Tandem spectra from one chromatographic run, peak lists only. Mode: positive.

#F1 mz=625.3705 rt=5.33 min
peak_list = [
    (171.0651,54),
    (214.1108,45),
    (287.1455,70),
    (287.1709,46),
    (289.1726,100),
    (290.1770,59),
    (301.1719,43),
    (324.9293,43),
    (347.1659,43),
    (361.2001,42),
    (419.0959,41),
    (425.4554,41),
    (464.3346,47),
    (529.2731,40),
    (534.5562,48),
    (566.3036,41),
    (586.2301,53),
    (590.6426,41)
]

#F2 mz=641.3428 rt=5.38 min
peak_list = [
    (259.0845,81),
    (262.0240,75),
    (269.1071,89),
    (277.0957,77),
    (290.1835,89),
    (294.9288,74),
    (301.8974,92),
    (336.1271,98),
    (367.1473,91),
    (373.1972,75),
    (375.2187,100),
    (443.8810,91),
    (519.3384,79),
    (563.3093,91),
    (565.9717,68),
    (600.2969,72),
    (601.9266,91),
    (627.3005,85)
]

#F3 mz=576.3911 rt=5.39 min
peak_list = [
    (121.0641,26),
    (133.0836,25),
    (147.0775,25),
    (165.0946,31),
    (173.1039,26),
    (177.1175,30),
    (199.0976,24),
    (233.1881,55),
    (265.1744,26),
    (277.2172,24),
    (280.9920,25),
    (289.1809,26),
    (324.2119,28),
    (413.2371,25),
    (515.1697,24),
    (546.2142,25),
    (559.3796,100),
    (573.3486,25)
]

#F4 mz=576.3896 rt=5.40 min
peak_list = [
    (133.0840,42),
    (141.0536,22),
    (149.0957,26),
    (165.0969,22),
    (171.1011,23),
    (209.1164,40),
    (226.9535,27),
    (233.1862,53),
    (234.1929,27),
    (278.2142,23),
    (297.1747,28),
    (317.1762,23),
    (322.2757,28),
    (403.1561,22),
    (462.8295,22),
    (475.0083,22),
    (559.3818,100),
    (560.3869,71)
]

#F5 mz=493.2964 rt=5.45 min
peak_list = [
    (111.0413,49),
    (151.0607,41),
    (155.0672,97),
    (156.0719,55),
    (173.0675,39),
    (184.1089,33),
    (186.0937,39),
    (200.0971,70),
    (215.0834,31),
    (230.1140,57),
    (259.1179,51),
    (304.8964,33),
    (345.0525,38),
    (381.1939,91),
    (411.4998,32),
    (412.0046,37),
    (412.2227,32),
    (421.2246,100)
]

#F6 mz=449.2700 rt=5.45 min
peak_list = [
    (127.0306,65),
    (156.0830,63),
    (187.0016,61),
    (188.9170,65),
    (196.9387,71),
    (245.0444,65),
    (257.0771,58),
    (267.1066,65),
    (276.9370,65),
    (320.9203,64),
    (338.1739,68),
    (339.2691,58),
    (352.9755,61),
    (383.1557,100),
    (411.1930,61),
    (414.4077,67),
    (418.8925,63),
    (423.1681,68)
]

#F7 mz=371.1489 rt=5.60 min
peak_list = [
    (145.1055,68),
    (183.1567,64),
    (208.9267,83),
    (255.2419,67),
    (261.1934,71),
    (288.9247,74),
    (291.9865,65),
    (293.1609,69),
    (293.2162,77),
    (296.3043,62),
    (299.0410,59),
    (307.1938,81),
    (325.3668,58),
    (328.1837,64),
    (338.9388,58),
    (346.9289,64),
    (347.8673,60),
    (369.2362,100)
]

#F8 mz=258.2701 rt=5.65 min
peak_list = [
    (91.0007,42),
    (116.1036,41),
    (141.0941,41),
    (164.0657,38),
    (165.0665,44),
    (165.1663,40),
    (189.1657,39),
    (193.1197,37),
    (199.1314,39),
    (210.0762,42),
    (214.9209,37),
    (215.0378,42),
    (225.0899,38),
    (227.9895,49),
    (234.9809,41),
    (236.9804,39),
    (239.0406,42),
    (256.2627,100)
]

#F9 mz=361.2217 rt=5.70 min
peak_list = [
    (158.9620,47),
    (162.9742,36),
    (163.0860,36),
    (177.0463,28),
    (190.9000,31),
    (220.1462,29),
    (249.1804,34),
    (273.1974,29),
    (277.1425,29),
    (284.1607,27),
    (293.1615,29),
    (303.2090,27),
    (304.2366,28),
    (315.0541,33),
    (320.1865,41),
    (321.0809,37),
    (341.2307,29),
    (359.2283,100)
]

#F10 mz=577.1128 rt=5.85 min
peak_list = [
    (149.0237,37),
    (150.0276,37),
    (157.1004,29),
    (193.0529,32),
    (226.9521,32),
    (275.2172,37),
    (371.1650,43),
    (385.0931,42),
    (481.0225,30),
    (507.1401,39),
    (513.1321,32),
    (537.1404,30),
    (547.8016,31),
    (547.9460,39),
    (573.8474,100),
    (573.9398,33),
    (574.3384,86),
    (574.8478,34)
]

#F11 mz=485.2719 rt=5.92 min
peak_list = [
    (165.0899,27),
    (228.1403,31),
    (288.9165,30),
    (338.0646,27),
    (372.1707,36),
    (383.1558,54),
    (401.1695,100),
    (406.1811,36),
    (412.2394,26),
    (424.1836,51),
    (440.1456,34),
    (442.1972,72),
    (460.2218,31),
    (461.1708,36),
    (464.1467,28),
    (471.5292,28),
    (483.1561,27),
    (483.2824,35)
]

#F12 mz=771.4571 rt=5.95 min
peak_list = [
    (172.1134,92),
    (184.9283,73),
    (223.2191,73),
    (226.9561,84),
    (345.1453,74),
    (361.2461,78),
    (362.2356,76),
    (362.2719,100),
    (389.0965,86),
    (435.1536,74),
    (445.7919,76),
    (581.8303,78),
    (665.2592,74),
    (696.4150,92),
    (715.0621,86),
    (745.0938,76),
    (767.9360,92),
    (768.5446,74)
]

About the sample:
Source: Cyanobacteria
Acquired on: maXis
Preparation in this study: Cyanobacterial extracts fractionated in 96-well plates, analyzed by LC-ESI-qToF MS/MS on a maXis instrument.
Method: LC-ESI-qToF MS/MS, maXis
Project: Cyanobacteria
Repository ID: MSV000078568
